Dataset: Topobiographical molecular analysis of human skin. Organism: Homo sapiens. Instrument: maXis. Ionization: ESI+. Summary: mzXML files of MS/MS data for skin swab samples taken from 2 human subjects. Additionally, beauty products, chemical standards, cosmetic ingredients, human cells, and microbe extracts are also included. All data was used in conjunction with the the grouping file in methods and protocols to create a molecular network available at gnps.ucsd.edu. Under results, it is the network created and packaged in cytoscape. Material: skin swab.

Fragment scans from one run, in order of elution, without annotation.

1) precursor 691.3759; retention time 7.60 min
95.0885;4
117.0975;4
135.0798;4
142.9316;4
151.0345;3
153.1308;4
195.0548;4
202.1323;3
212.1349;4
213.1061;3
237.0705;4
239.0876;6
265.0987;7
273.0059;5
309.1273;6
311.2881;4
331.1784;4
332.2177;4
347.2543;4
359.2054;4
391.2894;4
413.2930;5
441.3642;4
487.7015;4
571.4141;36
572.4191;15
589.4378;8
590.4335;6
590.5417;4
591.4341;6
592.4395;6
608.4356;4
612.4918;5
688.3769;4
689.5068;4
691.3663;100

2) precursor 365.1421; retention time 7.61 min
133.0850;59
171.1384;69
267.1541;72
321.2713;66
349.2856;79
362.9796;72
363.2832;100

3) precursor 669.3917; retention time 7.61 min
125.0618;9
153.0865;10
159.0798;8
199.1331;8
283.2597;8
290.1790;8
296.1895;7
308.2353;9
343.3032;7
347.0486;8
369.6692;10
371.2189;7
371.2841;7
395.2141;8
395.3168;8
467.3311;7
469.2456;8
491.3438;8
520.3298;7
533.3673;7
545.3868;7
559.8464;9
585.4752;9
586.4639;6
589.3680;7
589.4277;100
590.4324;47
591.4405;11
624.4733;8
643.4369;7
644.4366;5
649.4961;8
651.6139;8
652.6091;10
667.4315;12
667.4917;5

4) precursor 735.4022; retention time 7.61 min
95.0478;8
133.0885;9
145.1315;10
155.1103;7
159.0497;9
175.1362;14
195.0581;7
216.9749;8
221.0825;7
247.2425;9
283.2710;8
284.2723;9
326.2545;8
326.9839;9
379.3300;10
381.1638;9
411.2909;7
455.2215;10
477.3252;10
478.5030;7
483.3470;8
559.0329;8
579.4912;8
615.4446;30
616.4511;14
618.4640;9
633.4554;13
634.4545;20
635.4580;6
635.6569;7
644.8379;7
647.3192;8
689.3788;8
689.4257;8
733.4296;8
735.3923;100

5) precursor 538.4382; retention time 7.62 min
95.0846;4
100.9636;4
109.0959;4
111.1216;5
133.0792;4
151.0760;4
156.0079;4
176.8817;4
177.1033;5
180.9210;4
211.1284;4
215.1425;6
222.9724;4
283.1760;4
283.2613;100
284.2687;15
285.2742;5
320.1781;4
409.1927;4
410.2753;4
416.0948;4
442.7602;4
455.0559;5
457.3448;4
477.3858;4
489.1030;5
491.3436;4
507.4892;5
514.4867;4
521.4022;14
522.4080;10
523.3987;5
535.3387;5
535.4559;4
536.3489;6
538.4305;27

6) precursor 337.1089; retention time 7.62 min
107.0683;4
126.0687;4
239.2376;3
252.1370;4
257.2459;8
295.1902;3
303.2362;4
313.2019;18
314.8993;4
331.2117;4
335.2191;4
337.1044;100

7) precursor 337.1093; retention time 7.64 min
127.1493;79
151.0907;56
187.1486;56
285.2219;56
294.2301;56
297.3074;56
313.2033;41
319.2789;100
331.2188;47
335.1847;74
335.2482;85
335.2869;50

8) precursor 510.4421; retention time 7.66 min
117.0717;5
127.1484;5
133.0846;29
134.0881;6
135.0902;4
141.1640;8
147.1191;4
155.0806;5
177.1133;15
179.1222;5
205.0657;5
210.1590;4
211.2409;4
221.1361;17
224.1200;4
239.1477;11
244.9969;4
246.1123;7
283.1727;29
284.1779;10
285.1836;4
299.2924;17
312.1607;4
343.3245;12
348.1942;4
361.3319;6
369.3063;4
453.2979;4
467.8085;4
492.8832;5
493.3639;8
493.4070;100
494.4065;38
495.4190;7
496.3997;6
503.9619;5

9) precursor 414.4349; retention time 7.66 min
107.0695;6
136.1194;10
144.0773;10
187.1350;9
189.1257;8
195.9282;8
200.8652;8
209.0968;8
277.1972;10
331.2184;8
331.6744;10
378.4074;10
394.3097;8
396.4175;26
396.7176;9
397.4237;13
411.3093;24
411.3571;19
412.3127;24
412.3640;34
414.4307;100

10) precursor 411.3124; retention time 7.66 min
95.0459;8
107.0890;10
123.1217;7
157.1001;7
173.0999;7
296.1601;7
301.1972;7
307.2867;8
317.3077;7
352.3953;8
364.1891;7
375.3291;7
378.4194;8
387.2119;7
394.3925;7
395.3722;7
396.4208;29
409.2964;5
411.3077;100

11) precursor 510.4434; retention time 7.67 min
98.9719;8
105.0333;8
117.1083;10
133.0843;18
136.0800;10
141.1120;9
146.0912;8
166.9535;10
177.1122;18
178.1215;9
188.1454;8
190.9758;8
191.1070;24
205.1223;8
211.2394;12
212.9524;10
218.7946;8
221.1382;12
228.2523;10
271.8050;8
283.1758;41
283.2608;14
299.2943;12
343.3198;17
351.1945;9
352.2050;10
405.8859;10
410.1669;8
427.3349;8
428.1120;8
453.3276;8
467.7956;10
493.4100;100
494.4121;39
495.4184;16
502.8245;10

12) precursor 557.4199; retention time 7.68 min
124.0810;25
133.0848;19
207.0330;8
220.2084;7
223.0602;12
225.0475;10
227.0344;7
267.0048;15
276.1558;7
281.0547;8
285.0118;14
286.0059;10
299.0650;23
314.2719;7
331.2184;7
355.0648;11
356.0608;10
357.0601;7
359.0285;7
371.0988;15
372.1017;17
373.1002;12
437.2848;7
446.1208;7
541.8774;7
548.9031;36
549.4055;20
549.8983;9
551.3766;16
551.8718;12
554.4083;21
554.4673;11
555.2928;10
555.4197;7
555.4616;10
557.4131;100

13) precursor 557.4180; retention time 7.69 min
131.0687;4
133.0861;11
135.1146;4
141.1133;5
210.1124;4
223.0616;6
226.0518;4
227.0584;4
233.1102;4
252.1656;5
286.0015;4
286.8999;4
298.0827;4
300.2319;4
339.2910;4
355.0735;4
357.0666;6
362.7299;4
371.0960;14
372.0975;8
373.0979;6
441.2183;4
512.7344;4
539.4042;6
540.3790;4
547.3756;4
548.8940;22
549.0002;4
549.4005;19
551.3777;23
551.8881;5
554.4325;11
555.2841;7
555.3825;8
555.4222;12
557.4120;100

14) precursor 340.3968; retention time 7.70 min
105.0333;4
163.0732;4
164.0760;5
195.1637;4
233.1807;5
237.2268;6
303.2953;4
324.1752;5
338.1047;7
340.3934;100

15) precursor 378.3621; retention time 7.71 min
107.0683;5
108.0870;5
127.1488;7
128.9807;5
133.0864;29
134.0904;6
145.0022;6
151.0961;100
152.1017;16
177.0616;5
217.1449;5
250.0735;5
255.2658;8
297.1428;6
299.2885;11
300.2971;4
339.1770;3
354.2039;5
357.1879;7
359.1904;5
361.3296;66
362.2800;5
362.3330;19
363.3416;4

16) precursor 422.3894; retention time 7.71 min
117.0954;6
125.1352;6
133.0840;14
152.0551;6
177.1176;9
195.1229;30
197.1271;5
211.2400;4
226.9385;5
227.2351;5
255.2612;4
279.2432;6
299.3024;5
339.2864;4
340.2888;11
341.2691;5
361.3344;5
366.1470;4
405.3557;100
406.3566;27
407.3705;4
420.3560;4

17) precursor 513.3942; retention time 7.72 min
107.9651;5
133.0851;12
141.1049;5
153.0915;9
177.1117;9
195.0636;5
212.1263;6
218.9327;6
221.1357;5
230.1515;7
277.1673;5
283.2574;8
320.1925;5
339.7209;6
348.7211;5
388.2790;5
392.7465;14
393.2460;5
413.3620;5
483.8674;5
497.3665;6
503.3639;6
503.3951;5
504.8727;48
505.3766;29
505.8745;24
507.3523;46
507.8554;6
508.3497;9
510.4518;5
513.3871;100

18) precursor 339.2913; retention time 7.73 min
185.1574;9
194.0486;11
195.2079;9
203.0151;10
247.2424;10
319.0726;10
321.2158;7
335.1540;11
337.1033;100
337.1980;12

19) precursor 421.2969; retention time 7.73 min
106.0749;5
111.0818;6
113.1321;5
115.0540;6
127.1111;5
177.1079;5
183.2066;5
195.1251;14
223.1104;4
239.1449;5
305.2892;5
339.2189;5
339.2879;23
340.2846;15
341.2893;4
342.2613;4
351.2948;4
360.1856;5
381.1977;3
384.3726;6
405.3589;16
406.3141;5
406.3685;5
412.7516;6
416.0217;5
419.2027;4
419.2687;4
421.2909;100

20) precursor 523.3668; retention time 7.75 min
101.0595;2
109.0935;2
121.0632;2
167.0356;3
185.1153;2
193.1219;2
211.0941;4
227.1660;2
229.1385;2
247.1487;2
276.2345;2
283.1805;3
303.2016;2
309.2737;5
310.2805;4
311.2899;2
312.2975;2
313.2644;3
315.2918;2
329.8012;2
357.3237;2
358.2413;2
392.1370;2
421.0164;2
457.1194;2
465.8107;2
481.3252;2
484.3352;2
493.3155;2
503.3997;2
521.1326;2
521.3419;3
523.3597;100

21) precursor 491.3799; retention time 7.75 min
107.0868;9
131.0731;10
133.0831;12
135.1191;7
221.1415;8
230.1514;9
232.1282;8
281.1700;7
295.6947;9
338.2090;8
345.2582;8
362.2237;14
363.2030;8
371.2418;7
373.2126;9
373.7171;7
385.7928;8
406.1679;7
420.2253;10
429.1448;8
438.8411;7
474.3486;16
474.8425;8
482.8589;91
483.3618;100
483.5435;8
483.8632;21
484.3702;14
485.3388;51
485.8398;26
486.3368;8
486.8894;10
489.2642;7

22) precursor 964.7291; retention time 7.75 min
177.1151;8
203.1057;7
211.1081;7
225.2583;7
232.0040;7
264.1598;7
303.9533;8
313.3088;6
326.3047;7
339.0066;7
397.2481;7
440.3246;7
443.2582;7
462.2731;7
519.9578;7
522.3315;8
537.3370;7
551.3640;7
608.3373;7
677.9901;5
682.0949;7
915.1311;7
922.0009;5
947.6899;28
947.7564;7
948.6787;7
960.6685;5
961.7227;5
962.6633;9
964.7153;100

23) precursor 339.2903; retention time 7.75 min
128.9107;12
159.0321;16
185.1195;16
191.0003;15
239.2427;12
299.2941;15
323.1912;12
337.1024;100
339.2867;83

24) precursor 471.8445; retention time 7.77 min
117.0911;12
133.0839;14
134.0891;13
144.0785;8
188.0990;27
210.1244;15
230.1546;10
232.1279;15
251.1375;9
267.7265;8
277.1488;13
340.2048;14
340.7002;18
348.7229;11
351.2069;29
351.6966;12
362.2160;9
401.3842;10
419.2359;10
437.2355;12
452.3442;9
459.1497;9
460.8484;100
461.3440;77
461.8522;31
462.3442;15
463.3256;80
463.8273;51
464.3229;37
464.8249;14
469.3599;71
469.8586;33
471.8380;83

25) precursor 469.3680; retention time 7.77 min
97.0999;8
98.1016;9
102.0654;8
124.0788;9
133.0856;23
134.0895;13
144.0797;8
155.0955;8
171.1177;8
177.1120;16
188.1081;9
195.1248;11
243.1501;10
252.1720;8
313.3142;12
316.3230;14
340.2030;14
344.2581;8
348.7203;20
351.1960;9
357.3370;12
371.2344;9
438.2415;8
452.3299;15
460.8477;96
461.3460;100
461.8512;23
462.3462;8
463.3236;81
463.8287;36
464.8204;17

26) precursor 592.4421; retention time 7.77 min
109.1023;7
124.0810;9
131.0675;6
133.0841;8
175.1015;8
175.1279;9
194.1956;9
225.2555;8
325.3324;7
339.3328;8
350.1930;7
391.3071;7
438.3039;7
509.3680;7
522.2275;7
559.3717;8
571.4931;8
583.9224;31
584.4222;18
584.9277;7
585.4221;8
586.3931;13
587.4222;9
589.0597;8
592.4357;100

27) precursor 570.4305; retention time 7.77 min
95.0847;24
124.0821;22
133.0840;52
144.0844;20
155.0980;24
164.0990;22
177.1067;52
194.1983;20
238.1586;21
290.9043;24
295.6880;21
311.2895;20
339.3401;23
428.2642;28
436.7902;22
437.2806;23
439.2410;21
456.2956;21
528.0500;23
530.9780;22
532.3809;26
550.8651;28
551.3812;24
553.9913;26
555.4054;22
561.9091;100
562.4122;62
562.9194;41
564.3892;74
564.8708;40
565.3875;36
568.2778;20
568.4484;59

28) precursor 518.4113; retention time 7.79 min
123.0821;9
125.0997;16
128.9605;8
141.1171;9
146.0072;8
155.0633;8
172.1112;14
177.0882;9
177.1088;6
185.1170;8
227.1272;78
229.1284;14
243.1226;7
245.1363;100
246.1438;13
247.1458;11
254.1396;9
277.1467;7
313.2736;82
314.2746;19
322.1880;8
331.2800;8
362.1356;8
362.3059;8
383.2863;9
403.7299;9
452.3165;8
457.3835;9
481.3465;26
483.3645;38
484.3678;19
498.4295;9
498.4872;9
499.3621;9
515.3846;10
516.3317;10

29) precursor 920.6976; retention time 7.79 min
95.0081;7
175.9865;6
229.9246;13
245.9372;8
247.9345;18
248.9179;7
250.9114;19
256.9669;12
268.9250;16
319.9337;13
321.9288;42
339.9417;12
340.9225;8
341.9334;11
342.9182;12
361.9428;7
431.9473;13
433.9427;28
451.9548;9
453.9520;25
454.9339;7
461.9874;6
543.9599;18
545.9579;25
563.9644;9
565.9613;36
566.9586;11
586.9482;7
655.9770;9
657.9716;14
675.9763;16
677.9742;100
678.9784;11
789.9903;80
790.9948;20
920.6887;27

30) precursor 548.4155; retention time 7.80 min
102.0653;3
123.1151;3
125.1329;3
131.0709;3
133.0849;12
137.1325;3
142.9387;3
177.1114;3
221.1356;3
243.1504;3
261.1568;3
295.6858;3
376.7940;3
393.2019;3
397.2482;3
405.2946;3
414.7552;5
466.4160;3
481.2582;4
524.8701;3
536.9915;5
539.8923;27
540.3975;22
540.8984;5
540.9610;3
541.3903;5
542.3718;8
542.8751;6
543.3663;6
548.4087;100

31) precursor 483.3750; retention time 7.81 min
93.0685;33
96.0935;65
133.0838;40
141.1592;46
171.1015;77
173.1208;42
181.0120;44
185.0249;42
189.1110;75
219.1209;42
227.1294;40
239.1488;81
240.2371;40
257.2454;42
273.2358;50
283.2742;58
284.2589;42
311.1321;40
313.3278;42
318.8135;48
322.8232;42
340.7697;40
348.3297;35
351.2018;52
421.3102;50
435.3731;63
436.3619;65
439.3198;44
445.3759;40
449.7909;50
450.7994;40
480.3786;71
481.3781;100

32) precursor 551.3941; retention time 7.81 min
102.0653;8
133.0860;11
166.0863;7
177.1130;7
249.2598;9
311.2928;10
348.7693;7
349.1815;7
357.2674;7
373.1481;7
376.2037;7
406.2362;7
414.7603;7
471.3884;8
518.4040;11
536.9916;9
539.6347;7
539.8959;51
540.3959;41
540.8988;28
541.8954;7
542.3741;20
542.8738;16
543.3817;9
548.4083;100
548.5247;8
548.9103;62
549.4100;33
551.3877;97

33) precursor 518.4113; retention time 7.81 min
97.0919;8
102.0694;7
111.1159;15
119.0895;7
125.0618;6
125.0961;13
133.0853;8
149.0618;6
151.0247;8
151.0760;7
172.1099;7
177.1029;8
221.1386;7
227.1282;49
228.1291;31
229.1361;7
241.1346;7
243.1214;10
243.1518;9
245.1365;24
247.8869;7
251.1404;7
267.0793;8
298.6732;7
313.2725;29
321.1698;12
349.1741;6
353.2203;9
396.4442;6
410.8071;7
481.3425;18
483.3658;100
484.2959;7
484.3711;22
485.3684;9
515.3845;7

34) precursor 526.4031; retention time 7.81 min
95.0478;5
97.1004;6
107.9733;5
133.0841;21
177.1099;15
265.1657;5
295.6948;6
309.2798;6
312.3010;5
317.6998;6
339.2833;6
339.3277;5
339.7088;7
393.2414;11
395.2179;6
396.2282;7
401.9378;6
418.2917;5
475.3724;5
493.4039;5
495.8668;7
507.4172;8
517.8798;46
518.3851;22
518.8836;26
519.3822;9
520.3566;29
520.8596;11
522.2225;5
523.2601;9
523.3578;100
523.4550;5
524.2645;8
524.3598;75

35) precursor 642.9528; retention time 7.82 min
123.1217;8
133.0851;24
137.0603;7
141.1120;7
143.1028;6
155.0706;6
157.0800;6
166.0967;8
170.0737;6
188.1071;7
233.1593;7
256.1559;7
270.1880;6
288.1538;6
297.2421;6
311.2939;100
312.2966;21
313.3063;8
317.1641;6
393.2100;6
453.4034;6
455.3232;7
531.3397;7
609.0339;7
609.4167;6
619.7053;6
625.3926;8
634.4356;7
635.4363;13
636.8955;7
641.0668;6

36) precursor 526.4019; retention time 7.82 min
123.0422;3
124.0797;4
133.0861;9
155.0978;3
177.1105;6
243.1476;3
254.1411;4
257.1783;3
259.2485;4
265.1575;3
274.1814;3
349.1814;3
392.7429;6
393.2458;7
463.3422;3
481.2596;3
485.3770;3
507.3771;4
507.4232;3
509.3731;4
509.8656;5
517.8828;56
517.9557;3
518.3796;38
518.8852;13
519.3826;3
520.3582;16
520.8561;10
521.8810;4
523.3589;51
524.3595;26
524.4116;9
526.3945;100

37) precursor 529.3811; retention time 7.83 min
102.0673;9
133.0855;11
177.1087;16
201.1723;11
227.1265;10
243.1521;8
245.1401;12
264.7999;10
298.1662;9
318.2102;9
349.1921;12
386.2302;8
393.2100;17
395.2233;22
399.3232;11
495.8772;10
517.8788;68
518.3845;65
518.8851;42
520.3577;43
520.8603;31
521.3567;22
525.2807;9
526.0959;10
526.3936;100
526.8918;85
527.0897;10
527.3937;39
527.5197;11

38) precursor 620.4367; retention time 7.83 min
95.0865;5
100.0507;6
117.0910;5
123.0400;4
129.0563;4
133.0874;8
157.1298;4
177.1131;5
207.1176;4
214.1579;5
243.1207;4
252.0927;5
258.8677;4
294.1650;4
299.1852;4
309.9618;5
311.2928;100
311.6793;4
312.2941;31
313.3046;5
354.9299;5
355.3187;5
483.3686;4
572.4149;4
611.9152;12
612.4083;7
612.9131;9
613.4231;7
614.2062;4
614.8905;4
617.4129;4
618.4083;6
620.4284;72

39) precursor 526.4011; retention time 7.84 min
97.1017;6
109.0980;16
127.1537;6
191.0086;8
194.1345;7
205.2051;8
214.0911;7
221.1356;8
227.1292;7
257.1720;8
262.1216;8
265.0815;7
295.6913;8
316.1813;7
317.6962;7
354.7839;7
363.0022;9
384.2168;6
386.8088;8
395.2285;6
420.2213;10
437.2212;6
491.3849;6
509.3337;7
509.3819;9
510.4046;7
517.8788;53
518.3837;34
518.8889;20
519.3716;11
520.2979;9
520.3631;11
521.8682;6
523.3638;15
524.4130;10
526.3943;100

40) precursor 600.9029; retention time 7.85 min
95.0846;4
102.0694;4
111.0420;4
156.0725;4
166.0888;4
174.0821;4
195.1191;4
218.0980;4
241.1377;4
265.1398;4
283.2634;4
287.1484;4
309.2798;4
311.2940;100
312.2952;24
313.3018;7
362.7825;4
393.2034;4
404.7848;4
439.2656;4
439.3281;3
448.8049;4
499.8771;4
589.8975;22
590.4061;13
590.9183;7
591.8951;4
592.3812;8
593.3843;5
597.4099;4
597.8839;4
598.4152;46
598.9146;49
